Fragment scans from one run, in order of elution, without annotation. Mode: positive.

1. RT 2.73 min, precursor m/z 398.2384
mz height
105.7270 159
398.2372 10000

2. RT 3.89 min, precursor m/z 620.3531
mz height
100.0809 3083
110.0305 3857
133.1060 3049
144.0423 2500
145.1015 3037
147.1183 5913
183.1156 3191
226.1626 2026
231.1360 2153
232.1355 2720
281.1893 3586
297.2234 2357
307.2080 10000
308.2085 4429
351.1832 1976
377.2722 2290
383.2191 7402
384.2143 4927
403.2907 2808
403.3080 4194
404.2541 2842
561.3458 2458

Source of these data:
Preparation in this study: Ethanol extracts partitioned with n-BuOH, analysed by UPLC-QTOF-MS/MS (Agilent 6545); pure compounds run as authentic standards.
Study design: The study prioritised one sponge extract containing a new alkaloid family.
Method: UPLC-QTOF MS/MS, Agilent 6545
Run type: standard
Project: Marine Specimens Lab
